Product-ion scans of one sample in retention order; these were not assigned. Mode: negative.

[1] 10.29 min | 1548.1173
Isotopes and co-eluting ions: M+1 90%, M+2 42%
279.2337 100
255.2329 94
283.2673 91
269.2490 90
301.2165 67
327.2338 62
277.2184 57
281.2468 46
241.2164 45
301.6558 30
764.5317 22
768.5585 21
140.0112 21
704.5343 18
701.6285 16
303.2287 15
466.2920 14
776.5226 14

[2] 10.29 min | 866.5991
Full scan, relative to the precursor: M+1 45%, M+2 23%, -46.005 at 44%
329.2496 100
269.2497 58
60.9322 30
78.9581 29
701.9871 21
140.0107 12
295.2659 11
628.6403 11
118.0986 11
124.9181 10
110.9516 10
110.9159 10
72.8775 9
86.9999 9

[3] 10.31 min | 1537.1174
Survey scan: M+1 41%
283.2650 100
301.2183 83
281.2496 37
255.2334 34
301.7071 30
302.2186 29
267.2321 27
710.6840 22
241.2169 22
279.2322 21
257.2272 17
284.2673 17
269.2477 16
764.5280 15
765.5309 13
731.5557 11
140.0119 11
303.2316 10

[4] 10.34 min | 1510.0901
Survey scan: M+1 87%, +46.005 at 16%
301.2177 100
283.2649 100
764.5270 27
257.2281 20
301.6558 18
709.4421 15
255.2304 13
140.0112 11
480.3122 9
196.0369 8
241.2163 7
303.2320 6
281.2487 6
203.1803 6
164.5397 6
279.2310 5
1373.5516 5
811.8220 4

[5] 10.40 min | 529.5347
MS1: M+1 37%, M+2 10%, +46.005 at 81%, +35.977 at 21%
266.2495 100
529.5345 30
223.2066 30
244.2660 27
240.2338 19
215.1799 16
270.2821 16
282.2442 15
241.2177 13
215.2066 12
499.5241 9
481.5123 7
273.2953 6
60.8858 5
497.5069 5
239.2399 5
266.2171 5

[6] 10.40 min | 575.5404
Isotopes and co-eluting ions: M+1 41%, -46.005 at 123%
215.1719 100
266.2496 52
301.7038 50
215.2124 38
60.9371 34
529.5395 33
215.1321 25
495.1284 22
60.9340 21
167.8145 21
321.7807 19
190.7701 18
60.8854 18

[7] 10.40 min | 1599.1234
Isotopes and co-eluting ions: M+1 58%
283.2650 100
301.2187 74
255.2337 65
329.2497 63
302.2194 27
764.5275 25
284.2661 22
140.0112 18
257.2267 17
701.8469 16
765.5305 15
285.2570 14
330.2512 12
480.3097 11
1278.5049 11
463.5167 10
231.2102 10
378.0624 10

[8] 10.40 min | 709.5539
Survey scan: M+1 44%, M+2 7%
288.2931 100
241.2176 41
140.0109 5
78.9582 4

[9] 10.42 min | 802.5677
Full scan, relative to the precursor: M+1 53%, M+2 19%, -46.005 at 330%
279.2333 100
255.2332 57
295.2646 25
327.2342 17
301.7062 12
60.9363 11
281.2497 11
701.3657 10
78.9579 9
283.2446 8
253.2169 7
59.0129 6
196.0374 5
168.0420 5
81.1096 5
435.9945 4
87.0041 4
224.0697 4

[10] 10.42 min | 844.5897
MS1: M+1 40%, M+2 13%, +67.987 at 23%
309.2806 100
215.1376 74
327.2341 55
283.2424 26
168.0428 15
78.9580 14
60.9030 12
224.0696 12
534.3561 9
279.2334 9
59.0129 7
370.3044 5
229.1962 5
801.5850 5
210.7589 5
150.0673 5
390.4167 4
154.2018 4

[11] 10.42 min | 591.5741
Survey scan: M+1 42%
591.5737 100
215.1283 13
60.9016 2
301.7050 2
69.9042 1
105.9499 1

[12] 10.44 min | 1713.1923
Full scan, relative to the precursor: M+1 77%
283.2684 100
327.2336 89
818.5719 38
819.5775 37
328.2377 29
284.2658 23
168.0430 13
508.3419 12
224.0679 8
509.3467 6
702.0529 5
702.1723 5
229.1943 4
235.8528 4
199.2558 3
257.8150 3
202.3552 3

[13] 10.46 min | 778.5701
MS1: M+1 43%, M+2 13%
255.2333 100
269.2489 30
241.2176 25
303.2333 19
329.2495 15
295.2651 12
710.5135 10
288.2938 8
78.9581 7
331.2647 6
718.5359 6
140.0113 6
255.2638 5
289.2964 5
60.9432 4
168.0435 3
224.0724 3

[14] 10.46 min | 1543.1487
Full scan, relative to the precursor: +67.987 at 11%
288.2931 100
241.2175 36
709.5541 11
287.2853 4
140.0114 3

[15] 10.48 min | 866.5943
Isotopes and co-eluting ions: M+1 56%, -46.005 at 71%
329.2488 100
269.2495 91
285.2592 26
60.9359 20
78.9581 13
494.3303 12
701.5190 9
701.6527 8
150.1033 8
154.8674 8
210.8681 7
95.9589 7
224.7877 7
168.0431 6
99.0230 6

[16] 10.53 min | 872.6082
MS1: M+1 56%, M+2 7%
255.2332 100
349.2757 47
78.9581 9
112.9849 7
60.9383 6
60.9350 5
812.5798 5
168.0432 4
303.2324 4
152.9949 3
701.3863 3

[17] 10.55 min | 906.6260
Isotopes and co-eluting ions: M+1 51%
281.2489 100
311.2975 52
357.2809 44
327.2332 32
702.6281 25
78.9581 20
301.7110 15
331.2676 14
283.2415 14
307.2655 12
352.8142 12

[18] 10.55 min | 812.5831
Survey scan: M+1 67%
255.2333 100
349.2755 58
78.9581 11
168.0426 8

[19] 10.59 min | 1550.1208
283.2686 100
327.2333 85
790.5417 35
480.3101 15
140.0113 11
196.0376 8
255.2314 6
229.1967 6
309.2797 3
701.8615 3
1345.5922 3

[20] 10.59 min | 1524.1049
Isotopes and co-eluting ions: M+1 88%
283.2686 100
327.2333 80
790.5401 23
480.3120 15
140.0110 14
196.0374 9
710.1058 9
255.2325 8
229.1958 5
301.6492 5
281.2487 4
358.1365 3
301.2149 3

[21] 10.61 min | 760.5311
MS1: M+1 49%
327.2337 100
283.2450 57
78.9582 44
450.2983 33
281.2495 30
196.0376 24
60.9429 18
711.2420 17
432.2914 15
140.0111 14
229.1959 13
59.0129 12
105.8658 9
356.0243 9
77.1037 9
246.2397 9
112.0615 9
143.8829 8

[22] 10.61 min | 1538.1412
255.2333 100
281.2490 39
718.5426 13
744.5571 13

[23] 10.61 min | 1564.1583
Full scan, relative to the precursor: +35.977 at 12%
281.2492 100
255.2333 77
744.5560 24
711.1605 5
301.7077 5
168.0425 3

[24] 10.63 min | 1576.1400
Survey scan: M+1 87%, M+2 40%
327.2337 100
283.2621 97
790.5386 30
309.2815 18
480.3094 16
140.0111 16
196.0377 13
710.2720 11
255.2325 7
281.2477 7
229.1955 6
1019.3575 5
816.5477 5
279.2307 4
115.4719 4
782.9587 4
151.4513 4
186.4694 4

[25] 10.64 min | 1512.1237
255.2333 100
718.5406 16

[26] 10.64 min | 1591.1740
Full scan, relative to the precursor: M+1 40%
281.2492 100
255.2329 29
282.2531 22
744.5552 8
770.5681 8
256.2348 7
711.6570 7
771.5844 6
745.5640 5

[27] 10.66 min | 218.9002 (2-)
215.6363 100
174.9895 56
198.9996 42
178.9924 31
198.9823 19
170.9870 19
190.9924 15
60.7958 14
215.6117 13
143.2899 12
175.0386 11
166.7042 9
91.5412 9
161.9272 8
134.3031 8

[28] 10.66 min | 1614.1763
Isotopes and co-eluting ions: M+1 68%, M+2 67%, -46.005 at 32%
281.2495 100
303.2331 75
255.2331 69
283.2654 61
744.5665 22
711.5354 22
794.5784 21
301.6534 20
168.0432 7
1475.4202 7
327.2324 7
259.2390 6
465.3047 6
329.2441 6
302.3521 5
208.9958 5

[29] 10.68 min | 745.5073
281.2491 100
282.2525 72
255.2333 62
256.2368 38
78.9582 9
168.0434 7
224.0695 5
60.9383 3

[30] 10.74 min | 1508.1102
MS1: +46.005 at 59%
301.2175 100
748.5289 34
329.2511 32
464.3151 22
257.2263 17
196.0385 9
140.0116 9
301.1834 9
436.2810 9
285.2569 8
446.3057 7
449.9693 7
135.1200 6
267.2686 5
526.0184 5
541.7515 5
408.9528 5
153.2298 5

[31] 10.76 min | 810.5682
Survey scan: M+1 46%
349.2755 100
281.2491 45
140.0105 6
78.9579 5
196.0380 3

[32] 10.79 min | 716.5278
78.9581 100
281.2492 83
168.0426 74
255.2332 51
267.2335 10
169.0462 8
253.2181 5
60.9383 4
281.2844 4
241.2177 4
701.7932 3

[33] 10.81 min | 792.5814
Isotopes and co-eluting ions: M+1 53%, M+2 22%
269.2491 100
255.2331 84
283.2657 45
329.2482 36
303.2328 36
309.2798 32
78.9581 16
140.0108 13
284.2688 10
60.9367 10
701.8511 8
59.0128 6
281.2466 6
196.0383 6
259.2441 6
732.5524 5
71.9231 5

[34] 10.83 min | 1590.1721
281.2487 100
279.2332 93
255.2336 59
283.2654 43
770.5792 29
744.5607 20
301.6587 14
297.2808 10
1423.9015 10
701.5630 10
329.2453 9
1461.8126 8
298.5554 7
1158.5046 7
1575.6973 7
279.2012 7
139.0358 7
1164.5544 7

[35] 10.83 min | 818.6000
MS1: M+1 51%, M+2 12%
281.2491 100
269.2491 94
283.2670 17
303.2337 12
710.3430 12
309.2802 11
78.9580 11
329.2490 9
60.9444 8
327.2355 8
140.0111 6
168.0430 5
758.5687 5
224.0693 4
710.4689 4
58.8941 3

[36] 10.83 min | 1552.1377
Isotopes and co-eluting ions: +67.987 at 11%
303.2334 100
283.2649 76
766.5431 15
480.3075 10
259.2442 9
140.0115 7
281.2473 6
196.0371 6
255.2315 5
301.7138 4
710.3887 4
349.2752 4
710.5296 3
329.2474 3

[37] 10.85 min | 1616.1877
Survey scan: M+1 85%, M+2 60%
279.2333 100
283.2650 41
770.5730 26
281.2490 13
307.2633 4

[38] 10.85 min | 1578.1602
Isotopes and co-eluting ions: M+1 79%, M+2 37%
283.2650 100
303.2334 60
329.2492 54
279.2331 44
269.2493 42
255.2333 35
281.2464 21
732.5577 12
140.0115 12
349.2721 12
792.5588 12
309.2771 11
701.6415 11
259.2427 7
327.2266 7
766.5427 7
196.0381 7
480.3159 7

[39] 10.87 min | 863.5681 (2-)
435.0201 100
701.9156 62
910.4100 39
405.8429 33
567.4230 33
244.6108 32

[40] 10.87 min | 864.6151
709.9333 100
213.0144 51
60.9428 47
60.9457 32
154.0076 31
742.2236 28
472.8513 28
366.9679 26

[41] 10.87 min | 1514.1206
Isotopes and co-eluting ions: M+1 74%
303.2335 100
283.2647 64
766.5443 17
301.7071 8
480.3077 8
259.2414 8
140.0114 7
709.7939 6
196.0378 5
281.2456 3
709.9229 3

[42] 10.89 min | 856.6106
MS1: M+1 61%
279.2333 100
255.2335 48
309.2804 48
281.2485 47
307.2646 39
333.2802 33
305.2494 26
710.5434 25
283.2653 20
60.9441 19
78.9584 17
710.6768 13
442.1002 9
330.8876 8
70.8794 7

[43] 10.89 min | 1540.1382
303.2333 100
283.2648 70
766.5402 14
255.2323 9
259.2435 7
140.0108 7
480.3097 6
269.2470 6
196.0378 6
329.2453 5
709.7712 4
301.7139 4

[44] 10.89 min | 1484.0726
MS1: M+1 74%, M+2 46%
281.2487 100
303.2332 86
283.2650 60
255.2337 56
766.5444 13
716.5327 13
196.0374 9
140.0113 9
303.1977 7
259.2408 6
281.2162 6
894.0048 5
605.3315 5
105.0106 5
480.3005 5
494.9115 5
986.6510 4

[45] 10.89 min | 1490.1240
281.2492 100
255.2332 34
716.5283 10
709.9774 4
140.0114 4

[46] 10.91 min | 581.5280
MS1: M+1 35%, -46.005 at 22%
60.9441 100
368.0391 88
312.0013 49
239.0093 40

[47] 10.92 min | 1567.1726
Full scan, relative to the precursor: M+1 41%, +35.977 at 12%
281.2489 100
269.2492 94
255.2333 64
283.2620 38
329.2471 37
282.2507 27
303.2325 19
330.2496 19
256.2343 14
284.2663 13
270.2518 12
914.4503 11
1216.5969 10
115.5919 10
558.5281 10
219.8327 10
197.8150 9
125.6558 9

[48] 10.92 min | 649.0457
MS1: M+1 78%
649.0463 100
435.0228 21
60.9352 4
629.0441 3
347.0116 3
213.0149 3
387.0236 2
481.5421 2
521.0220 2
171.9905 2
245.0601 2
367.0200 2
580.0427 2
419.4071 2
52.9082 1

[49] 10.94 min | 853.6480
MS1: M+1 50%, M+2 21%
78.9580 100
168.0427 73
793.6234 51
60.9399 11
60.9366 10
702.2614 8
702.1333 7
109.9723 6
330.2495 5
409.8920 5
133.8462 5

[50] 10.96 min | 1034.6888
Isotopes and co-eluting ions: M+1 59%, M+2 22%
327.2339 100
439.3594 92
283.2435 51
78.9580 26
168.0428 20
974.6622 14
701.8393 11
664.4291 11
388.9787 11
224.0695 10
107.0846 10
74.9392 8

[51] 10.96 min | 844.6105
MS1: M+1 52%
307.2652 100
269.2487 62
281.2492 60
295.2650 46
78.9580 20
60.9383 16
78.9181 11
168.0430 10
701.6019 7
97.0112 7
267.2347 6
309.2793 6

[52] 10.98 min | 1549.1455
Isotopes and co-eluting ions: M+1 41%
327.2335 100
283.2423 43
464.3137 30
328.2355 29
775.5452 26
710.2331 17
446.3022 17
774.5583 15
140.0107 13
301.7114 12
465.3164 12
196.0379 12
284.2452 9
229.1946 9
478.2458 6
295.6348 6
447.3182 6
709.1479 6

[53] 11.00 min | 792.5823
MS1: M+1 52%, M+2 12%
255.2331 100
269.2493 67
283.2646 19
241.2175 17
60.9384 10
329.2487 9
732.5540 7
78.9581 7
168.0432 5
701.6799 5
328.1249 4
117.1170 4
638.5242 4
163.8289 4

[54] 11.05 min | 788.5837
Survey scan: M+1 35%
281.2490 100
78.9581 18
59.0129 8
168.0427 8
255.2335 6
60.9401 6
283.2651 6
152.9955 5
464.3159 5
728.5539 5
702.6250 5
89.0235 5
60.9372 4
71.0128 4
396.3506 3
116.9466 3
239.2362 3

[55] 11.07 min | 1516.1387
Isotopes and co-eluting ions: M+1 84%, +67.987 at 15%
279.2335 100
283.2647 34
742.5394 12
140.0112 4
281.2468 4
196.0376 3

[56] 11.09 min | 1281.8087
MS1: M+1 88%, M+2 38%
262.0940 100
202.0716 39
112.0395 24
113.0237 22
100.0395 14
702.1962 13
101.0233 10
742.0310 8
97.0118 7
91.9645 7

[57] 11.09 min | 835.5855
61.9873 100
283.2650 79
152.9953 59
78.9580 39
284.2687 35
419.2577 13
301.7097 11
420.2601 10
60.9445 8
437.2663 7
327.2361 6
711.2842 5
748.5063 4
328.2381 4
153.9988 4
281.2496 4
438.2725 3
475.2658 3

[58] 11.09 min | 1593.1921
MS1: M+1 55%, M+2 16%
281.2492 100
269.2494 47
282.2500 18
759.5856 16
758.5829 16
270.2500 13
702.0300 12
283.2637 10
229.4137 9
899.5194 8
621.6918 7
112.9898 7

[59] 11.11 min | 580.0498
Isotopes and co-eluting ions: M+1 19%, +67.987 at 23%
580.0503 100
367.0358 9
215.1512 3
215.1911 2
559.0361 2
560.0441 2
491.0494 2
60.9396 1
511.0607 1
215.2290 1
267.0938 1
215.1091 1
117.0504 1

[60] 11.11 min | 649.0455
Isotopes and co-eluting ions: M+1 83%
649.0463 100
435.0222 21
580.0538 3
629.0378 3
60.9357 3
387.0268 2
213.0140 2
347.0114 2
367.0166 2

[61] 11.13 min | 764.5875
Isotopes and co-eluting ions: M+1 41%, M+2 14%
255.2331 100
329.2507 8
704.5574 7
78.9581 6
301.2178 5
466.3281 5
60.9376 5
701.9324 5
60.9406 4
331.2617 4
283.2661 4

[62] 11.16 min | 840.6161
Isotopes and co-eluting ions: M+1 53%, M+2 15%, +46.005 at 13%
303.2335 100
60.9357 19
78.9582 18
59.0129 17
702.0104 14
494.3607 13
780.5975 11
259.2428 9
217.9755 7
168.0429 7
101.0233 7
130.0627 5

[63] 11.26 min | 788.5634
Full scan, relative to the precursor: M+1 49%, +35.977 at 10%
327.2331 100
281.2493 76
78.9582 56
59.0128 51
89.0233 40
283.2656 36
152.9949 29
478.3307 27
329.2496 26
140.0107 25
382.3347 25
60.9394 22
101.0233 20
269.2511 19
196.0384 18
283.2374 17
71.0126 15
701.1910 15

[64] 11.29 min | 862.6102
213.0150 100
705.9721 73
60.9447 50
301.7113 47
60.9415 44
277.2562 33
282.1054 29
361.8527 27
239.7571 25

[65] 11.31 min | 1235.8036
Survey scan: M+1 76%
290.0888 100
87.0078 44
705.2856 15
301.7097 11
1235.8209 10
142.0507 10
113.0236 9
126.0554 6
150.0542 6
406.9990 6
138.0554 6
408.1534 5
585.4456 5
154.0500 5

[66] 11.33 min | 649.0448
649.0459 100
435.0232 18
629.0393 4
213.0146 4
387.0256 3
60.9408 3
580.0518 2
557.0159 2
367.0191 2
291.0218 2
347.0121 1
134.0001 1
158.8201 1
434.0254 1

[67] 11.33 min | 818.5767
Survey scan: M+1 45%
311.2957 100
281.2494 57
327.2330 49
283.2405 35
269.2490 29
78.9582 20
140.0112 13
59.0129 13
196.0382 13
255.2328 10
60.9415 9
303.2329 8
701.4527 8
508.3416 7
311.3357 6
60.9605 6
236.0741 5
359.0468 5

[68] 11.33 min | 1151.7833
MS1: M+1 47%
306.0835 100
87.0078 65
158.0450 34
301.7042 34
1151.7728 25
116.0344 22
704.2911 20
218.0668 13
113.0235 13
154.0501 11
176.9539 8

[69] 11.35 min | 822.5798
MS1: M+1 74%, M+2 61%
281.2488 100
255.2332 49
309.2796 40
283.2643 36
60.9398 14
303.2332 13
301.7037 11
311.2963 11
78.9580 10
269.2488 9
702.0143 8
61.9872 7
168.0434 6
152.9946 6
772.5866 5
217.1193 5
258.0499 4
269.2156 4

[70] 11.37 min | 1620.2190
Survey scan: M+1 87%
281.2491 100
283.2646 39
772.5884 26
255.2329 19
309.2802 17
711.5199 4
508.3409 4
168.0430 3

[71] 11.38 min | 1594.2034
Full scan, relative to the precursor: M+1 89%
255.2333 100
281.2492 75
283.2650 60
772.5872 18
746.5803 12
309.2770 11
168.0429 6
702.5392 4
508.3428 4
281.7036 4
224.0691 4
460.8119 3
282.2494 3

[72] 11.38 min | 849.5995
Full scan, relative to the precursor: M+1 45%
61.9873 100
281.2505 4
702.3734 3
60.9362 3

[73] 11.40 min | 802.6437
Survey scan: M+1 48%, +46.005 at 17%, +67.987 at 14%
89.0235 100
59.0128 98
101.0233 47
71.0128 45
382.3331 41
119.0340 29
113.0235 19
60.9397 18
355.2644 18
78.9580 17
281.2848 14
702.1589 12
396.3502 11
281.2508 10
279.2336 9
702.2802 9
160.8416 8
464.3145 8

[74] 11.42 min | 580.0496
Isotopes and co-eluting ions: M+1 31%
580.0500 100
367.0351 8
560.0455 2
559.0355 2
491.0457 2
60.9388 1
471.0306 1
279.0240 1
261.7325 1
262.8430 1
423.0434 1

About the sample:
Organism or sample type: Danio rerio
Instrument: Thermo Q Exactive HF-X Orbitrap
Preparation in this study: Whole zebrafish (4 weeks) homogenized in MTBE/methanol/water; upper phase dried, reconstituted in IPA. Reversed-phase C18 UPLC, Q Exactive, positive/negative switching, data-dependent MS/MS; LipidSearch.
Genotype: wild type
Time: 4 weeks
Method: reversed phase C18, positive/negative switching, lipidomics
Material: muscle
Sample: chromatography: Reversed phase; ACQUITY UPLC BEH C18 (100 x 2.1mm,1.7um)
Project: Lipidomics of Tango2 Deficient and Wildtype Zebrafish Muscle Tissue
Repository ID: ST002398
